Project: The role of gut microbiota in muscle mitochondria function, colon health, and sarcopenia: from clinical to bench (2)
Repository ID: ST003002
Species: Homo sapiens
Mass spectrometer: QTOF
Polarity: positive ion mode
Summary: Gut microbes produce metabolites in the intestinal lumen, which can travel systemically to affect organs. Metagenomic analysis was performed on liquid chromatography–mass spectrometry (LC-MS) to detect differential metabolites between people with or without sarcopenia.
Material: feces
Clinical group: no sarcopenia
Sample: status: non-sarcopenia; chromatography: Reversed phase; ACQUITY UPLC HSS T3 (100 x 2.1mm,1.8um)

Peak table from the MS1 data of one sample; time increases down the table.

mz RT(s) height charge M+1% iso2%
245.058 108 3.3e2 - - -
170.081 109 1.3e3 - - -
204.033 109 1.1e3 - - -
116.071 109 8.8e2 - - -
230.102 109 7.9e2 - - -
210.074 109 5.7e2 - - -
369.112 109 5.6e2 - - -
280.026 109 5.4e2 - - -
279.136 109 4.6e2 - - -
270.095 109 4.3e2 - - -
236.128 109 4.3e2 - - -
240.032 109 4.2e2 - - -
188.092 109 3.7e2 - - -
94.041 109 3.5e2 - - -
242.150 109 3.4e2 - - -
383.102 109 1.0e3 - - -
105.045 109 1.0e3 - - -
295.129 109 1.0e3 - - -
267.029 109 6.8e2 - - -
423.096 109 6.3e2 - - -
128.070 109 6.1e2 - - -
316.060 109 5.9e2 - - -
188.068 109 5.0e2 - - -
119.073 109 4.9e2 - - -
105.070 109 4.8e2 - - -
290.169 109 4.6e2 - - -
158.082 109 4.2e2 - - -
256.082 109 4.2e2 - - -
243.054 109 3.9e2 - - -
257.034 109 3.5e2 - - -
110.060 109 2.8e2 - - -
270.121 110 1.1e3 - - -
224.058 110 1.1e3 - - -
183.033 110 6.9e2 - - -
204.087 110 6.2e2 - - -
251.139 110 5.4e2 - - -
267.133 110 4.9e2 - - -
241.080 110 4.7e2 - - -
197.997 110 4.5e2 - - -
334.197 110 4.4e2 - - -
190.090 110 3.7e2 - - -
442.156 110 3.0e2 - - -
155.070 110 2.8e2 - - -
227.138 110 1.0e3 - - -
273.091 110 6.1e2 - - -
127.075 110 6.1e2 - - -
162.055 110 5.3e2 - - -
200.092 110 5.3e2 - - -
81.070 110 5.1e2 - - -
152.071 110 4.2e2 - - -
186.077 110 3.1e2 - - -
168.065 110 2.6e2 - - -
282.058 111 1.1e3 - - -
260.076 111 6.0e2 - - -
94.029 111 4.7e2 - - -
282.120 111 4.6e2 - - -
275.044 111 3.9e2 - - -
284.079 111 3.7e2 - - -
167.056 111 9.5e2 - - -
272.095 111 6.5e2 - - -
242.066 111 6.2e2 - - -
298.025 111 5.1e2 - - -
247.110 111 4.7e2 - - -
222.075 111 3.6e2 - - -
190.107 111 3.2e2 - - -
255.097 112 1.1e3 - - -
215.102 112 9.5e2 - - -
183.112 112 7.4e2 - - -
131.930 112 6.1e2 - - -
320.181 112 6.0e2 - - -
197.091 112 5.9e2 - - -
139.075 112 5.7e2 - - -
194.067 112 4.8e2 - - -
190.127 112 4.3e2 - - -
259.176 112 3.8e2 - - -
183.077 112 9.3e2 - - -
227.101 112 8.6e2 - - -
229.082 112 5.6e2 - - -
263.097 112 4.6e2 - - -
154.073 112 4.1e2 - - -
108.045 112 4.0e2 - - -
125.071 112 3.9e2 - - -
265.079 112 3.5e2 - - -
128.951 112 3.3e2 - - -
217.038 113 1.1e3 - - -
356.170 113 4.2e2 - - -
318.165 113 4.1e2 - - -
197.128 113 3.7e2 - - -
200.022 113 3.0e2 - - -
122.964 113 3.7e2 - - -
115.953 113 3.6e2 - - -
189.992 114 7.2e2 - - -
74.060 114 4.2e2 - - -
171.981 114 4.2e2 - - -
113.548 114 4.0e2 - - -
299.196 114 4.0e2 - - -
289.939 114 3.4e2 - - -
160.134 114 2.4e2 - - -
128.107 114 1.2e3 - - -
375.271 114 1.2e3 - - -
286.106 114 5.9e2 - - -
163.034 114 5.4e2 - - -
409.197 114 4.1e2 - - -
78.023 114 3.1e2 - - -
132.958 114 3.0e2 - - -
281.149 115 1.2e3 - - -
102.969 115 9.0e2 - - -
249.126 115 8.5e2 - - -
209.102 115 4.5e2 - - -
244.104 115 4.0e2 - - -
231.133 115 3.4e2 - - -
310.128 115 5.0e2 - - -
168.077 115 4.0e2 - - -
158.938 115 3.9e2 - - -
126.066 115 3.9e2 - - -
100.944 115 3.7e2 - - -
442.155 115 3.5e2 - - -
304.186 115 2.9e2 - - -
278.106 116 6.2e2 - - -
290.171 116 5.7e2 - - -
127.956 116 2.8e2 - - -
317.182 116 4.5e2 - - -
271.034 117 4.3e2 - - -
280.046 117 1.3e3 - - -
383.177 117 1.1e3 1 27 -
237.123 117 1.0e3 - - -
289.039 117 8.9e2 - - -
227.139 117 8.6e2 - - -
55.055 117 7.6e2 - - -
218.118 117 5.0e2 - - -
351.084 117 4.8e2 - - -
288.032 117 4.5e2 - - -
431.019 117 4.0e2 - - -
109.991 117 4.0e2 - - -
235.991 117 3.2e2 - - -
315.086 117 2.6e2 - - -
72.045 118 1.2e3 - - -
284.109 118 1.1e3 - - -
295.011 118 8.1e2 - - -
231.019 118 7.5e2 - - -
348.052 118 7.5e2 - - -
450.151 118 6.1e2 - - -
221.126 118 6.1e2 - - -
160.595 118 5.7e2 - - -
256.085 118 4.9e2 - - -
202.037 118 4.6e2 - - -
374.134 118 4.6e2 - - -
252.055 118 4.5e2 - - -
356.033 118 4.5e2 - - -
373.030 118 4.3e2 - - -
174.000 118 3.9e2 - - -
291.038 118 3.4e2 - - -
90.029 118 7.8e2 - - -
98.536 118 7.7e2 - - -
302.036 118 7.1e2 - - -
282.192 118 6.5e2 - - -
389.007 118 5.2e2 - - -
401.105 118 4.9e2 - - -
189.972 118 4.8e2 - - -
83.050 118 4.6e2 - - -
106.084 118 3.1e2 - - -
356.159 118 2.6e2 - - -
335.123 118 2.6e2 - - -
252.084 119 9.8e2 - - -
152.071 119 6.0e2 - - -
56.050 119 4.7e2 - - -
143.118 119 3.6e2 - - -
248.985 119 3.5e2 - - -
266.101 119 3.2e2 - - -
107.967 119 3.1e2 - - -
260.160 119 9.8e2 - - -
268.202 119 5.6e2 - - -
84.045 119 3.4e2 - - -
94.041 119 3.3e2 - - -
332.149 120 7.4e2 - - -
202.968 120 7.5e2 - - -
194.103 120 4.3e2 - - -
239.140 120 3.4e2 - - -
136.076 120 2.6e2 - - -
269.097 121 8.3e2 - - -
253.153 121 8.0e2 - - -
448.204 121 1.3e3 1 27 -
390.259 121 4.5e2 - - -
101.060 121 4.3e2 - - -
361.172 121 3.5e2 - - -
331.143 121 3.1e2 - - -
297.144 121 2.8e2 - - -
142.087 122 1.3e3 - - -
281.106 122 7.6e2 - - -
170.996 122 4.3e2 - - -
341.167 122 4.1e2 - - -
141.005 122 2.9e2 - - -
118.086 122 1.1e3 - - -
73.011 122 8.4e2 - - -
332.181 122 6.1e2 - - -
393.201 122 5.2e2 - - -
223.108 122 3.9e2 - - -
86.061 123 6.0e2 - - -
318.166 123 3.4e2 - - -
325.141 123 2.8e2 - - -
